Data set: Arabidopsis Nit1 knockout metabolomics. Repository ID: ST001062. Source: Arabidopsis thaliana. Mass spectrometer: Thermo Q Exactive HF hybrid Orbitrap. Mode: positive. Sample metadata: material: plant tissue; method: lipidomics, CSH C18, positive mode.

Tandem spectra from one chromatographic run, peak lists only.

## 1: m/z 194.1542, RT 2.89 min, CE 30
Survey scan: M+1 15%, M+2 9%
strong (>30%): 194.154
weak (<5%): 135.044 104.071 129.073 98.060

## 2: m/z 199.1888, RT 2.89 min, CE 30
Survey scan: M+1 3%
strong (>30%): 199.189
weak (<5%): 74.097

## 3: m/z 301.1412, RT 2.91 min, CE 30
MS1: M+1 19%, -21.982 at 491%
strong (>30%): 301.142
weak (<5%): 106.065

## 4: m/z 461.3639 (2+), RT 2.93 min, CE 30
strong (>30%): 173.154 117.091 115.112 175.133
medium (5-30%): 233.176 231.196 101.097 115.075
weak (<5%): 99.081 291.217 174.157 674.500 219.075 406.632 443.348 272.868 657.484 72.438 96.681 100.366

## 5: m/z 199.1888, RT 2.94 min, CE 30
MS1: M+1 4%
strong (>30%): 199.189
weak (<5%): 74.096 100.076

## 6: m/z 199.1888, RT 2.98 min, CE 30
strong (>30%): 199.189
weak (<5%): 74.097 100.076 83.086 128.107 84.089

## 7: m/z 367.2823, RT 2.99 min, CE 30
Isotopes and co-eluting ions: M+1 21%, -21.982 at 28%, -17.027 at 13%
strong (>30%): 367.282
weak (<5%): 304.215

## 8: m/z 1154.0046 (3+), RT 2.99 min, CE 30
strong (>30%): 372.159 86.096 485.243 390.169
medium (5-30%): 354.148 289.121 120.081 1304.296 604.300 1479.865 261.127 373.162 1230.775 176.038 1480.364 503.252 308.161 1304.798 215.139 486.246 197.129 1231.267 187.144 344.162 318.181 136.076 836.386 1429.340 1148.658 899.607 655.311 1385.827 1148.326 673.323 586.290 205.097

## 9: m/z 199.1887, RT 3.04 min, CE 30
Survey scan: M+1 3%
strong (>30%): 199.189
weak (<5%): 74.096 100.075

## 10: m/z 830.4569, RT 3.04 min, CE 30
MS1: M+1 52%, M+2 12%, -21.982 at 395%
strong (>30%): 830.455
medium (5-30%): 184.074 371.180 507.174 485.191 550.216 167.980 453.165
weak (<5%): 504.246 124.938 461.205 185.990 176.992 226.021 787.412 528.234 299.162 86.096 331.189 405.227 349.200 685.468

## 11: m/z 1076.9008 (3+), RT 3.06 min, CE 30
strong (>30%): 404.149 291.065 86.097 376.154 489.278 675.358 503.217 774.411 873.494 685.323
medium (5-30%): 176.038 572.238 1073.610 358.143 159.092 432.257 201.124 276.156 590.247 405.152 775.411 986.577 120.081 676.362 874.496 1031.489 72.081 329.161 273.054 332.164 703.334 1074.617 686.327 960.457 490.282 1228.661

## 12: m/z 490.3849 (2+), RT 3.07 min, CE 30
strong (>30%): 173.154 117.091 115.112 175.133
medium (5-30%): 233.175 231.195 101.096 115.076 291.216 99.080
weak (<5%): 349.256 732.535 193.144 289.238 249.206 159.138 407.302 674.502 405.323 191.165
